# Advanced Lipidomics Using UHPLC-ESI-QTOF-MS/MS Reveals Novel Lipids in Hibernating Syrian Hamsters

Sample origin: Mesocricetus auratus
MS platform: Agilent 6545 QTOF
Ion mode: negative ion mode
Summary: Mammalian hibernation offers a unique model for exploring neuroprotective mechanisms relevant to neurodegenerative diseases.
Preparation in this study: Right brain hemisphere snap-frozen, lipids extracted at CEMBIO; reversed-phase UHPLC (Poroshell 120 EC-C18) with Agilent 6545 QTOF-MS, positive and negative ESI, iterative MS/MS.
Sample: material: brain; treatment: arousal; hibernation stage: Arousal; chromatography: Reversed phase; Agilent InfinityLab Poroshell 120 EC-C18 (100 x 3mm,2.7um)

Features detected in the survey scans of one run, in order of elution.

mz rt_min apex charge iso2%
388.285 1.95 1.3e3 - -
342.264 1.98 3.3e3 1 -
251.201 1.98 2.0e3 1 -
431.301 1.99 3.0e3 1 -
297.243 1.99 1.6e3 - -
602.345 2.00 1.8e3 1 -
169.973 2.00 8.8e2 - -
571.289 2.03 1.8e3 1 -
433.316 2.03 1.3e3 1 -
205.160 2.03 7.3e2 - -
239.201 2.04 3.1e3 1 -
450.262 2.04 2.3e3 1 -
606.281 2.04 1.6e3 - -
522.283 2.04 1.1e3 1 -
688.283 2.04 8.5e2 - -
485.067 2.07 8.1e2 - -
496.268 2.08 8.8e2 - -
641.090 2.09 1.5e3 1 53
708.348 2.09 8.4e2 1 -
169.984 2.09 7.3e2 - -
582.280 2.10 1.1e3 1 -
684.349 2.15 1.3e3 1 -
170.969 2.15 7.3e2 - -
710.265 2.16 1.2e3 1 -
309.205 2.16 9.9e2 - -
688.283 2.17 4.9e3 1 10
770.287 2.17 2.2e3 1 -
368.281 2.17 1.9e3 - -
622.254 2.17 1.5e3 1 -
852.289 2.17 1.2e3 1 -
1071.543 2.17 8.5e2 1 -
726.239 2.17 8.1e2 - -
1049.563 2.17 7.8e2 1 -
748.221 2.17 7.5e2 - -
644.235 2.18 1.4e3 1 -
632.275 2.18 1.2e3 - -
546.260 2.18 8.8e2 - -
225.161 2.19 5.5e3 1 -
101.967 2.19 2.5e3 - -
206.936 2.19 8.8e2 - -
597.304 2.19 1.5e3 1 -
180.940 2.19 1.1e3 - -
102.974 2.19 8.9e2 - -
578.346 2.21 3.0e3 1 -
388.252 2.22 7.9e2 - -
522.282 2.24 4.7e3 1 -
702.240 2.24 7.9e2 1 -
724.221 2.24 7.2e2 - -
664.284 2.24 4.3e3 1 8
746.287 2.24 2.1e3 1 -
608.276 2.24 1.3e3 1 -
598.254 2.24 1.2e3 - -
620.237 2.24 1.1e3 1 -
604.263 2.24 8.4e2 - -
102.965 2.25 1.7e3 - -
828.290 2.25 1.2e3 1 -
686.265 2.25 1.1e3 - -
544.265 2.25 1.0e3 - -
223.027 2.29 2.6e3 1 -
338.268 2.29 1.5e3 1 -
239.061 2.29 1.5e3 - -
476.278 2.30 2.6e3 1 -
509.288 2.31 1.7e3 1 -
169.984 2.33 1.1e3 - -
246.981 2.34 8.0e2 - -
446.963 2.34 1.1e3 - -
323.259 2.35 1.7e3 1 -
207.139 2.35 9.2e2 - -
335.220 2.37 2.0e3 - -
423.251 2.39 1.2e3 - -
301.217 2.39 1.3e3 - -
305.215 2.39 1.3e3 - -
636.349 2.39 1.1e3 1 -
737.247 2.39 8.0e2 - -
677.455 2.40 5.9e3 1 15
435.230 2.40 3.9e3 1 -
1248.233 2.40 3.3e3 1 14
412.211 2.40 2.8e3 1 -
349.214 2.40 2.5e3 1 -
393.242 2.40 2.3e3 1 18
545.210 2.40 2.0e3 1 -
411.215 2.40 1.6e3 - -
529.194 2.40 1.3e3 - -
229.196 2.40 1.3e3 - -
463.207 2.40 1.1e3 - -
392.245 2.40 1.0e3 - -
434.234 2.40 1.0e3 - -
517.233 2.40 1.0e3 1 -
822.564 2.40 9.3e2 - -
633.178 2.40 8.9e2 - -
923.462 2.40 7.8e2 - -
715.180 2.40 7.7e2 - -
309.222 2.40 7.5e2 - -
485.223 2.40 7.5e2 - -
551.175 2.40 7.4e2 - -
573.242 2.41 4.7e3 1 7
553.401 2.41 2.4e3 1 -
363.209 2.41 2.3e3 1 40
759.457 2.41 2.1e3 1 -
655.245 2.41 2.0e3 1 -
191.180 2.41 2.0e3 - -
447.191 2.41 1.9e3 1 30
666.484 2.41 1.1e3 1 -
841.460 2.41 9.8e2 1 -
431.218 2.41 9.3e2 - -
735.522 2.41 8.4e2 - -
429.208 2.41 7.8e2 - -
567.224 2.41 7.4e2 - -
385.191 2.42 9.5e2 - -
695.236 2.42 8.6e2 - -
526.293 2.43 9.3e2 - -
228.938 2.49 1.1e3 - -
366.301 2.49 8.9e2 - -
347.011 2.49 1.4e3 - -
182.970 2.49 1.1e3 - -
452.278 2.50 3.5e3 1 -
356.280 2.50 1.9e3 - -
143.991 2.50 1.2e3 - -
511.016 2.51 7.6e2 - -
146.966 2.52 1.2e3 - -
361.259 2.53 4.3e3 1 -
349.274 2.53 3.8e3 1 -
188.959 2.53 1.0e3 - -
469.026 2.53 8.4e2 - -
449.267 2.54 1.2e3 1 -
631.245 2.57 2.0e3 1 -
521.210 2.57 1.1e3 - -
505.193 2.57 1.1e3 - -
361.191 2.57 1.0e3 - -
643.487 2.57 8.7e2 - -
609.179 2.57 7.4e2 - -
1224.234 2.58 4.2e3 1 10
549.241 2.58 4.1e3 1 7
411.230 2.58 4.1e3 1 8
711.457 2.58 3.1e3 1 -
529.400 2.58 3.0e3 1 -
388.211 2.58 2.9e3 1 -
325.214 2.58 2.5e3 1 -
793.461 2.58 1.6e3 1 -
387.215 2.58 1.5e3 - -
711.522 2.58 1.4e3 1 -
439.207 2.58 1.3e3 - -
399.220 2.58 1.0e3 - -
713.245 2.58 8.7e2 1 -
589.234 2.58 8.6e2 1 71
543.226 2.58 8.3e2 - -
489.220 2.58 7.6e2 - -
798.565 2.59 5.6e3 1 18
369.242 2.59 2.6e3 1 -
285.222 2.59 2.0e3 1 -
231.212 2.59 1.4e3 - -
502.294 2.59 1.3e3 - -
962.570 2.59 1.2e3 1 -
410.234 2.59 1.1e3 - -
723.541 2.59 1.1e3 1 -
662.359 2.59 1.0e3 1 -
875.462 2.59 9.5e2 - -
824.580 2.59 8.7e2 1 -
407.217 2.59 8.7e2 - -
405.209 2.59 8.3e2 - -
368.245 2.59 7.9e2 - -
491.238 2.59 2.0e3 1 51
880.567 2.59 1.8e3 1 24
642.484 2.59 1.5e3 - -
423.191 2.59 1.3e3 1 -
709.526 2.59 9.7e2 1 -
674.305 2.59 9.3e2 - -
391.223 2.59 8.6e2 - -
637.233 2.59 7.5e2 - -
1049.677 2.59 7.3e2 1 -
718.352 2.60 2.9e3 1 -
480.311 2.60 1.8e3 1 -
592.301 2.60 1.4e3 - -
557.321 2.60 9.8e2 - -
542.291 2.61 1.7e3 1 -
800.355 2.61 1.2e3 1 -
299.258 2.61 9.4e2 - -
595.223 2.61 7.8e2 - -
526.293 2.64 2.9e3 1 -
169.973 2.64 7.7e2 - -
525.242 2.66 9.2e2 - -
599.319 2.66 7.4e2 - -
227.201 2.67 5.0e3 1 -
443.240 2.67 1.5e3 1 -
377.216 2.67 1.5e3 - -
321.244 2.67 1.1e3 - -
395.239 2.67 7.5e2 - -
361.236 2.68 4.8e3 1 -
560.294 2.68 1.2e3 1 -
642.295 2.68 8.6e2 1 -
379.212 2.68 8.6e2 - -
407.316 2.68 7.6e2 - -
534.281 2.69 4.7e3 1 -
616.283 2.69 2.9e3 1 -
698.286 2.69 1.4e3 - -
638.266 2.69 7.8e2 - -
556.261 2.69 7.3e2 - -
780.289 2.70 9.2e2 1 -
430.296 2.71 3.0e3 1 -
291.232 2.71 9.2e2 - -
364.960 2.72 1.1e3 - -
528.308 2.74 2.1e3 1 -
394.904 2.76 9.9e2 - -
506.324 2.76 8.7e2 - -
618.316 2.76 7.7e2 - -
744.367 2.77 3.4e3 1 10
517.254 2.77 1.8e3 1 -
826.370 2.77 1.6e3 1 -
606.356 2.77 1.3e3 - -
684.346 2.77 8.1e2 - -
745.251 2.77 7.5e2 - -
663.250 2.77 7.3e2 - -
323.259 2.77 7.2e2 - -
346.274 2.78 1.8e3 - -
110.007 2.78 1.4e3 - -
407.256 2.78 9.5e2 - -
502.294 2.78 8.0e2 - -
382.296 2.79 4.2e3 1 -
102.974 2.79 7.6e2 - -
305.248 2.80 4.7e3 1 -
411.251 2.80 8.4e2 - -
630.378 2.81 8.9e2 1 -
363.290 2.81 7.9e2 - -
1006.009 2.82 1.4e3 - -
461.290 2.85 3.5e3 - -
500.275 2.85 1.0e3 1 -
746.283 2.85 9.3e2 - -
668.293 2.85 9.1e2 - -
957.592 2.85 7.8e2 - -
888.308 2.85 7.4e2 - -
387.274 2.85 7.3e2 - -
642.299 2.86 5.4e3 1 9
724.302 2.86 2.2e3 1 -
664.281 2.86 1.4e3 1 -
305.215 2.86 1.3e3 - -
586.291 2.86 1.3e3 1 -
223.020 2.86 9.0e2 - -
598.252 2.86 8.1e2 - -
702.237 2.86 7.2e2 - -
806.305 2.87 1.3e3 1 -
576.269 2.87 1.0e3 - -
485.311 2.87 8.1e2 1 -
546.280 2.89 1.6e3 1 -
610.312 2.90 1.9e3 1 -
692.314 2.90 1.3e3 1 -
628.284 2.90 7.4e2 - -
427.231 2.90 7.3e2 - -
411.251 2.91 2.5e3 1 -
433.272 2.91 2.1e3 1 -
655.421 2.91 1.5e3 1 -
341.305 2.92 2.3e3 1 -
551.343 2.93 7.2e2 - -
437.290 2.94 3.6e3 - -
239.067 2.94 9.4e2 - -
169.981 2.94 8.3e2 - -
468.942 2.95 9.7e2 - -
309.221 2.95 8.4e2 - -
396.901 2.98 7.4e2 - -
469.255 2.98 1.0e3 - -
375.275 2.98 9.2e2 - -
387.252 2.99 2.1e3 1 -
200.892 3.00 1.2e3 - -
188.959 3.03 8.1e2 - -
446.963 3.03 8.6e2 - -
407.316 3.04 1.1e3 1 -
285.221 3.05 7.8e2 - -
239.060 3.06 4.7e3 1 18
518.287 3.06 2.6e3 1 -
224.028 3.06 1.4e3 - -
225.026 3.06 1.1e3 - -
594.485 3.06 7.8e2 1 -
1176.233 3.07 2.9e3 1 12
313.078 3.07 1.9e3 1 -
340.208 3.07 1.8e3 1 -
600.289 3.07 1.1e3 1 -
707.235 3.07 9.5e2 1 -
623.238 3.07 8.9e2 - -
295.226 3.07 8.9e2 - -
495.225 3.07 8.5e2 - -
297.047 3.07 7.4e2 - -
313.192 3.07 7.4e2 - -
501.242 3.08 4.6e3 1 -
533.455 3.08 3.2e3 1 -
615.458 3.08 2.5e3 1 -
663.522 3.08 1.8e3 1 22
697.461 3.08 1.8e3 1 -
459.231 3.08 1.4e3 - -
541.234 3.08 1.2e3 1 63
321.241 3.08 1.1e3 - -
393.267 3.08 8.9e2 - -
102.974 3.08 8.3e2 - -
527.236 3.08 8.1e2 - -
445.233 3.08 7.8e2 - -
413.222 3.08 7.8e2 - -
861.464 3.08 7.5e2 - -
583.244 3.08 3.1e3 1 -
481.401 3.08 2.1e3 1 -
363.230 3.08 1.5e3 - -
351.220 3.08 1.4e3 1 -
377.228 3.08 1.4e3 1 -
779.463 3.08 1.3e3 1 -
665.245 3.08 1.2e3 1 -
675.542 3.08 1.2e3 1 -
661.526 3.08 9.0e2 1 -
375.275 3.10 2.5e3 1 -
504.309 3.10 9.1e2 - -
470.938 3.10 8.7e2 - -
413.290 3.13 1.2e3 - -
293.248 3.14 1.7e3 1 -
143.991 3.15 1.6e3 - -
387.251 3.16 1.4e3 1 -
160.934 3.16 8.9e2 - -
298.275 3.18 1.4e3 - -
1006.008 3.18 1.1e3 1 -
669.457 3.18 8.9e2 - -
626.304 3.21 3.5e3 1 14
708.308 3.21 1.8e3 1 -
451.283 3.21 1.7e3 1 -
790.310 3.21 1.2e3 1 -
170.969 3.21 7.6e2 - -
570.295 3.22 9.7e2 1 -
408.919 3.22 9.6e2 - -
648.286 3.22 9.0e2 - -
351.290 3.22 8.0e2 - -
178.944 3.23 9.1e2 - -
382.231 3.25 1.9e3 1 -
439.238 3.25 7.4e2 - -
687.542 3.26 1.6e3 1 -
421.280 3.26 1.0e3 - -
733.250 3.26 9.9e2 1 -
410.917 3.26 9.4e2 - -
391.251 3.26 9.3e2 - -
491.322 3.26 8.6e2 - -
388.249 3.26 8.6e2 - -
667.489 3.27 5.7e3 1 13
609.260 3.27 3.9e3 1 11
749.492 3.27 3.4e3 1 13
377.236 3.27 2.4e3 1 -
582.377 3.27 2.3e3 1 -
831.495 3.27 2.2e3 1 -
485.247 3.27 2.0e3 1 31
471.249 3.27 1.3e3 - -
913.495 3.27 1.1e3 1 -
620.500 3.27 1.0e3 1 -
789.484 3.27 9.8e2 1 -
280.982 3.27 8.4e2 - -
649.252 3.27 8.0e2 - -
393.250 3.27 7.7e2 - -
499.263 3.27 7.2e2 - -
341.203 3.27 7.2e2 - -
1202.249 3.28 3.7e3 1 12
689.538 3.28 3.1e3 1 18
507.416 3.28 2.9e3 1 -
389.245 3.28 2.7e3 1 -
366.226 3.28 2.4e3 - -
403.245 3.28 2.3e3 1 -
347.257 3.28 1.9e3 1 -
567.249 3.28 1.6e3 1 60
321.240 3.28 1.2e3 - -
483.210 3.28 8.6e2 - -
871.487 3.28 7.9e2 1 -
553.251 3.28 7.8e2 1 -
701.557 3.28 2.0e3 1 28
691.262 3.28 1.6e3 - -
419.284 3.28 1.1e3 - -
421.207 3.28 9.3e2 - -
365.230 3.28 8.4e2 - -
587.193 3.28 8.1e2 - -
635.501 3.30 1.5e3 1 -
717.505 3.30 7.2e2 - -
429.247 3.31 2.3e3 1 84
495.269 3.31 2.2e3 1 -
577.272 3.31 1.4e3 - -
367.236 3.31 7.7e2 - -
606.545 3.32 3.1e3 1 22
439.259 3.32 8.9e2 - -
659.275 3.32 8.1e2 1 -
102.974 3.32 7.4e2 - -
656.561 3.33 1.0e3 1 -
188.959 3.33 8.8e2 - -
487.064 3.35 2.4e3 1 -
485.068 3.35 1.7e3 1 -
562.312 3.36 1.3e3 - -
324.290 3.37 3.4e3 1 -
557.107 3.37 1.4e3 1 -
329.046 3.37 1.2e3 - -
365.247 3.39 5.6e3 1 29
585.509 3.39 2.2e3 1 -
613.540 3.39 2.0e3 1 -
395.278 3.39 8.1e2 - -
469.006 3.39 8.0e2 - -
611.525 3.40 2.5e3 1 -
146.966 3.40 2.1e3 - -
375.272 3.40 2.0e3 - -
441.280 3.40 1.9e3 1 -
228.938 3.40 1.6e3 - -
377.268 3.40 7.7e2 - -
397.274 3.41 1.2e3 - -
423.271 3.41 1.2e3 1 -
439.306 3.41 9.2e2 - -
